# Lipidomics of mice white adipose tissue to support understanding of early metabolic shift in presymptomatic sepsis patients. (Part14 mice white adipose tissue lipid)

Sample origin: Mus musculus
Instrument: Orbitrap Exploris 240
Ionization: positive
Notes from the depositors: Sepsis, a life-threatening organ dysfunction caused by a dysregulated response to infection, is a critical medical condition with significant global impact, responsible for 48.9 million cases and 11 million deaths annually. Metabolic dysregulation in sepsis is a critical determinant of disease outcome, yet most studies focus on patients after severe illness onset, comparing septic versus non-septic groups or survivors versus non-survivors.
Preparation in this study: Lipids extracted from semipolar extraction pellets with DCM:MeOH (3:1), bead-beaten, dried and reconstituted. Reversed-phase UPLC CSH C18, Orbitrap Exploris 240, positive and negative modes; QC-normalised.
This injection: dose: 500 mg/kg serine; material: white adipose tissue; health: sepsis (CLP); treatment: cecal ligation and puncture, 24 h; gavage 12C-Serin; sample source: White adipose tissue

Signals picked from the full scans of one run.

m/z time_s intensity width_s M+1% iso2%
243.183 33 3.0e7 3 28 -
384.772 33 2.1e7 3 47 -
485.359 33 2.0e7 3 27 5
202.180 34 5.3e7 3 12 -
316.212 35 7.8e7 3 - -
599.390 35 2.4e7 3 - -
526.361 35 4.4e6 2 58 -
221.111 37 2.3e8 3 11 4
203.086 37 1.0e7 6 - -
240.080 37 9.1e6 6 - -
227.449 37 3.6e6 6 - -
238.099 37 3.7e9 6 14 33
207.057 37 1.8e8 6 13 33
220.089 37 1.3e8 6 11 30
202.078 38 5.1e7 6 11 -
430.244 39 1.5e7 5 17 -
241.094 39 4.7e6 4 - -
713.421 40 4.4e6 6 - -
375.210 41 3.9e6 5 - -
367.269 41 3.1e6 4 - -
205.079 43 3.5e7 3 12 5
471.073 43 5.1e6 3 - -
267.001 43 3.1e6 3 - -
613.351 44 4.0e6 4 - -
449.348 44 1.6e7 4 31 -
393.286 44 7.6e6 3 21 -
376.259 44 5.5e6 4 20 -
460.269 45 6.1e7 4 27 6
652.304 45 5.6e7 3 41 34
474.285 45 2.2e7 4 35 7
453.167 45 5.0e6 5 26 -
458.253 45 4.8e6 3 22 -
437.193 45 4.0e6 5 30 -
299.121 45 2.9e6 3 - -
415.211 46 3.0e8 3 27 5
488.300 46 1.8e8 4 33 6
432.238 46 8.7e7 3 27 4
281.138 46 8.3e6 3 24 -
846.442 46 6.4e6 3 55 -
397.201 46 4.7e6 3 21 -
295.118 46 4.1e6 4 - -
223.064 46 3.4e6 4 - -
502.316 46 3.4e6 3 35 -
736.354 46 3.1e6 3 53 -
250.119 46 1.2e7 3 11 -
245.111 52 4.5e6 3 14 5
223.064 54 5.2e6 3 - -
434.170 65 9.6e6 3 36 19
427.068 65 5.0e6 5 31 27
225.060 65 4.0e6 4 - -
355.070 65 3.6e6 4 27 15
297.082 65 5.2e7 4 - -
223.064 65 3.7e7 4 - -
389.112 65 2.8e7 4 31 18
299.062 65 2.2e7 4 19 12
371.101 65 1.6e7 4 31 18
298.082 65 1.1e7 4 - -
411.094 65 8.6e6 4 29 20
299.078 65 7.3e6 4 14 3
225.043 65 6.7e6 4 - -
281.051 65 6.2e6 4 - -
224.062 65 4.8e6 4 10 7
330.337 79 4.7e6 3 21 3
293.248 80 4.9e6 5 21 3
277.216 81 3.4e6 6 20 2
496.340 82 6.7e6 4 27 4
309.242 83 9.5e6 7 20 2
529.399 86 2.1e7 5 29 4
281.051 86 1.4e7 4 - -
282.050 86 3.0e6 4 - -
463.130 86 2.4e8 4 41 26
371.101 86 1.2e8 4 31 19
297.082 86 1.0e8 4 - -
223.064 86 9.2e7 4 - -
445.120 86 8.4e7 4 40 24
480.157 86 4.9e7 4 44 27
508.188 86 4.2e7 5 43 28
299.062 86 4.2e7 4 - -
298.082 86 2.2e7 4 - -
485.112 86 1.6e7 5 42 28
355.070 86 1.5e7 4 31 18
299.078 86 1.3e7 4 17 6
501.086 86 1.2e7 5 48 32
225.043 86 1.2e7 4 - -
224.062 86 1.1e7 4 12 6
202.078 86 1.0e7 3 9 -
225.060 86 1.0e7 4 - -
300.061 86 9.0e6 4 - -
522.204 86 6.5e6 5 50 37
467.125 86 5.9e6 4 33 -
301.058 86 5.4e6 4 20 -
429.089 86 4.9e6 4 44 27
522.355 86 4.0e6 5 30 -
227.022 86 3.9e6 4 - -
604.363 87 6.5e6 3 39 9
523.097 92 3.0e6 4 48 36
355.070 95 3.2e6 4 29 18
654.332 96 5.7e6 3 37 8
358.368 111 5.5e6 5 25 3
382.368 111 3.7e6 4 28 4
523.097 114 3.9e6 4 50 35
524.371 116 7.4e6 5 29 5
559.131 121 1.2e7 5 53 37
298.347 121 6.9e6 3 16 -
554.176 122 5.9e8 5 52 33
371.101 122 5.4e8 5 30 18
537.149 122 1.4e8 5 50 33
519.139 122 5.2e7 5 46 35
355.070 122 4.2e7 5 31 22
223.064 122 2.6e7 5 - -
297.082 122 8.1e6 5 25 13
375.094 122 7.3e6 4 25 -
299.062 122 6.9e6 5 24 19
315.093 122 6.9e6 5 25 12
281.052 122 4.3e6 5 - -
224.063 122 2.9e6 6 - -
582.207 122 7.8e7 5 45 35
575.105 122 1.3e7 5 48 40
445.120 122 8.2e6 5 41 24
225.043 122 7.5e6 5 - -
568.192 122 4.8e6 4 32 29
225.061 122 3.5e6 5 - -
202.078 123 1.5e7 5 15 -
596.223 123 1.5e7 5 52 43
203.086 123 3.6e6 5 - -
284.331 125 1.1e7 4 21 -
270.316 126 4.4e6 4 18 -
685.578 131 3.0e6 6 - -
686.574 131 1.3e7 6 43 10
515.396 131 8.2e6 3 67 -
353.266 132 1.3e7 3 21 3
745.514 132 1.0e7 4 40 9
415.237 132 5.3e6 6 20 3
707.503 132 3.5e6 6 45 14
713.511 132 3.1e6 4 41 10
691.530 134 1.4e7 7 43 11
690.533 134 3.4e6 7 - -
371.101 135 3.8e7 4 30 18
355.070 135 5.7e6 4 30 19
440.410 136 1.4e8 4 30 5
690.141 147 5.3e6 4 64 47
429.089 147 7.3e6 4 40 23
447.099 147 3.4e6 4 38 24
203.086 177 8.8e6 4 - -
299.062 177 5.0e6 5 - -
642.210 177 4.1e6 5 - -
285.010 177 3.4e6 3 - -
628.195 177 1.3e9 5 59 43
371.101 177 1.4e8 5 30 17
223.064 177 9.3e7 5 - -
611.168 177 6.2e7 5 61 44
656.226 177 5.6e7 5 57 42
445.120 177 4.5e7 5 36 24
202.078 177 4.1e7 4 14 -
593.158 177 3.2e7 5 - -
594.158 177 2.1e7 5 - -
355.070 177 1.9e7 5 35 22
595.156 177 1.6e7 5 36 12
224.062 177 1.2e7 5 14 -
389.112 177 1.1e7 5 18 18
225.060 177 1.1e7 4 - -
241.074 177 6.3e6 5 - -
225.043 177 6.3e6 4 - -
684.258 177 5.6e6 5 50 45
429.089 177 3.2e6 4 - -
297.083 177 3.0e6 5 - -
649.124 178 1.3e7 6 52 46
670.242 178 1.3e7 6 62 51
633.150 178 9.9e6 5 55 35
747.592 183 1.1e7 3 44 10
763.566 183 2.9e6 3 43 19
742.637 190 1.4e7 5 46 12
769.574 190 2.9e6 5 41 10
381.298 191 3.5e7 4 23 3
801.576 191 1.4e7 4 48 15
557.443 191 1.3e7 3 74 -
736.597 191 6.7e6 3 100 -
739.606 191 6.5e6 4 39 -
443.268 191 5.5e6 5 23 4
746.595 191 4.4e6 6 - -
791.548 191 4.0e6 3 43 38
359.316 191 3.9e6 4 19 -
818.566 191 3.0e6 3 44 -
770.535 191 2.9e6 4 56 17
341.305 191 2.9e6 4 24 -
747.592 192 1.9e7 6 44 12
763.566 192 4.6e6 6 47 14
614.143 194 1.1e7 3 54 41
445.120 195 7.8e7 3 39 24
522.204 195 6.6e7 3 45 26
429.089 195 4.6e6 3 34 23
550.235 195 4.0e6 4 44 29
630.172 195 4.8e6 3 - -
631.174 195 3.2e6 3 - -
554.176 197 1.4e7 4 47 33
519.139 197 8.6e6 3 51 27
468.441 197 7.6e7 4 32 5
503.108 197 2.9e6 5 45 31
611.168 198 3.1e6 5 57 36
521.117 199 3.0e6 4 45 31
371.316 201 1.4e7 3 25 3
393.298 201 4.0e6 3 27 4
371.101 207 1.4e7 4 30 18
478.178 207 1.2e7 4 43 27
723.588 207 6.1e6 4 49 13
362.298 207 5.8e6 3 49 -
593.158 208 3.4e6 4 58 23
656.226 208 3.1e6 4 62 -
630.172 209 1.3e7 3 57 41
538.145 209 5.9e6 4 47 31
658.203 209 5.1e6 3 60 42
595.135 209 2.9e6 3 54 42
521.118 209 2.9e6 4 46 25
538.144 216 9.9e7 4 46 33
521.118 216 7.6e7 4 49 32
566.176 216 9.0e6 3 50 31
299.062 216 3.4e6 5 - -
371.101 218 3.7e6 5 30 19
723.588 219 6.0e6 4 49 12
362.298 219 3.1e6 4 51 -
312.326 221 4.1e6 4 20 3
459.302 223 4.2e6 3 31 -
476.329 223 3.8e6 4 31 -
532.391 223 1.4e7 4 38 8
504.360 223 6.8e6 2 36 -
540.426 224 1.2e7 4 41 -
746.260 226 9.8e6 5 60 26
315.093 226 9.7e6 5 23 14
299.062 226 8.4e6 3 - -
297.082 226 7.9e6 4 15 -
359.028 226 4.8e6 4 - -
729.225 226 3.7e6 5 - -
702.213 226 2.1e9 4 64 51
202.078 226 3.8e7 5 9 -
667.177 226 3.4e7 4 62 45
445.120 226 3.0e7 4 47 23
758.276 226 2.4e7 5 73 61
685.187 226 2.4e7 4 - -
371.101 226 2.1e7 5 - -
686.187 226 1.9e7 4 58 35
723.142 226 1.5e7 5 61 59
744.262 226 1.4e7 5 - -
355.070 226 1.3e7 4 33 13
745.263 226 1.2e7 5 - -
429.089 226 1.1e7 4 39 -
223.064 226 1.1e7 5 - -
372.101 226 9.0e6 4 - -
707.169 226 8.8e6 5 67 78
203.086 226 8.1e6 4 - -
373.098 226 5.9e6 4 - -
463.130 226 5.3e6 4 - -
716.229 226 3.8e6 5 63 41
730.245 227 6.0e7 5 74 51
593.158 227 1.2e7 5 58 39
225.043 227 3.8e6 4 - -
703.110 228 3.1e6 6 - -
628.194 228 7.6e6 6 54 35
338.342 238 5.0e6 4 23 4
688.162 238 9.1e6 5 62 49
340.394 238 3.1e6 5 27 3
410.318 240 4.8e6 3 30 4
667.177 249 9.7e6 5 61 46
596.223 251 1.8e8 4 54 36
519.139 251 2.6e7 4 43 29
624.255 251 5.3e6 4 54 37
503.887 251 3.9e6 5 63 -
202.078 251 2.9e6 5 11 -
762.180 263 2.9e7 7 70 57
790.212 265 3.2e6 7 70 60
552.197 269 3.6e7 5 54 34
371.101 269 7.2e6 5 29 17
445.120 269 2.9e6 5 41 24
801.552 272 9.7e6 5 54 16
822.482 272 6.1e6 5 53 20
829.584 273 3.5e6 5 58 17
612.163 275 1.7e8 5 57 41
595.137 275 8.8e6 5 53 41
640.195 276 4.1e6 5 55 42
554.442 277 5.2e6 5 35 9
552.197 285 1.7e7 5 49 38
445.120 286 7.0e6 6 43 -
227.452 287 8.5e6 3 - -
817.260 287 3.2e6 5 - -
776.232 288 1.8e9 6 76 61
804.264 288 4.7e7 6 79 68
202.078 288 3.3e7 5 11 -
832.295 288 3.3e7 5 - -
741.195 288 2.6e7 5 - -
742.196 288 2.0e7 5 72 32
355.070 288 9.2e6 5 31 -
299.062 288 6.8e6 6 - -
777.160 288 6.2e6 5 - -
777.112 288 3.5e6 6 - -
790.249 288 3.3e6 6 - -
429.089 288 2.9e6 6 - -
389.112 288 2.9e6 5 - -
833.295 288 2.9e7 5 74 39
818.281 288 1.8e7 5 59 51
797.161 288 1.2e7 6 78 77
371.101 288 9.5e6 6 29 18
777.307 288 8.0e6 5 - -
203.086 288 7.1e6 5 - -
781.187 288 5.9e6 5 76 55
803.244 288 3.0e6 6 - -
359.028 289 3.3e6 6 - -
670.467 291 4.4e6 5 52 -
726.530 291 5.2e6 5 53 15
552.197 293 8.3e6 5 54 31
762.180 297 4.8e7 5 73 60
790.211 298 3.4e6 5 80 65
568.457 303 5.7e6 5 36 10
686.182 318 4.1e6 5 69 49
804.226 320 3.8e6 5 71 53
762.180 320 3.9e7 5 73 58
790.212 320 9.1e6 6 71 56
670.242 328 2.0e8 5 62 46
698.274 328 6.3e6 5 71 49
593.158 328 6.3e6 5 61 41
912.197 328 3.9e6 5 88 82
762.180 335 7.3e6 5 69 56
912.197 343 4.4e6 7 79 72
686.182 347 9.8e7 5 63 50
742.245 347 9.6e6 5 62 47
836.199 349 4.5e6 5 69 61
730.538 349 3.0e6 14 45 12
912.197 353 8.5e6 6 87 78
968.260 353 3.3e6 6 89 78
940.229 353 3.3e6 7 80 67
626.215 355 4.9e7 5 61 43
654.247 356 3.0e6 5 51 39
762.180 361 8.0e6 6 72 56
593.158 362 3.6e6 6 56 42
756.554 362 7.9e6 11 48 12
702.214 368 6.8e6 5 59 51
686.186 368 3.0e6 6 70 33
806.570 369 5.2e6 7 46 13
685.187 369 3.8e6 5 - -
202.078 372 2.1e7 5 11 -
816.214 372 7.0e6 7 74 61
874.178 372 3.4e6 8 66 -
850.251 372 1.2e9 7 80 68
906.314 372 3.6e7 7 90 72
892.300 372 1.3e7 7 - -
355.070 372 6.6e6 7 23 -
203.086 372 5.0e6 6 - -
371.101 372 3.9e6 6 30 -
891.277 372 3.4e6 5 - -
878.282 373 4.6e7 7 86 74
871.180 373 9.3e6 8 81 75
852.165 373 4.1e6 5 56 -
359.028 373 3.1e6 7 27 -
877.262 373 2.9e6 7 - -
815.214 374 8.9e6 6 - -
299.062 374 4.1e6 7 22 -
893.301 374 1.2e7 8 72 -
626.216 378 1.3e7 6 59 41
730.245 381 6.5e6 7 68 51
723.143 381 3.7e6 7 62 56
744.260 381 2.9e6 7 69 60
702.214 381 3.4e7 6 67 49
685.187 381 9.4e6 6 63 47
595.137 381 7.8e6 6 51 40
836.199 383 5.5e6 7 80 69
782.569 385 1.5e7 8 50 14
754.562 385 4.2e6 6 53 -
698.499 385 3.6e6 6 44 12
626.216 390 8.4e6 10 55 37
730.245 396 2.2e7 8 67 51
702.214 396 1.3e8 6 65 52
595.137 396 2.4e7 6 55 41
667.177 396 1.2e7 6 64 47
723.143 396 9.6e6 8 61 55
685.187 396 6.5e6 6 - -
687.185 396 3.4e6 6 45 27
707.169 397 1.1e7 8 62 50
744.260 397 1.0e7 8 59 47
686.187 397 4.7e6 6 - -
759.588 401 4.8e6 7 43 11
369.352 404 2.9e6 7 29 5
703.575 407 2.8e7 9 44 10
806.569 413 1.9e7 8 50 17
706.539 419 2.9e6 9 42 9
738.647 424 5.9e6 8 46 12
832.585 426 3.3e6 12 52 16
744.260 434 1.7e8 7 70 54
772.292 434 4.7e6 7 69 58
202.078 434 3.0e6 7 11 -
732.554 435 1.6e7 15 46 11
536.165 436 1.1e7 7 53 32
764.523 443 3.5e6 7 47 13
782.569 445 5.0e7 8 48 13
760.201 454 4.1e7 7 75 59
816.263 455 4.7e6 8 76 66
895.279 455 3.5e6 8 - -
852.230 455 1.9e7 8 83 70
908.293 455 5.2e6 8 89 71
880.262 456 9.7e6 8 74 66
896.277 456 3.2e6 8 60 27
894.278 457 4.5e6 8 - -
808.585 457 1.9e7 12 48 14
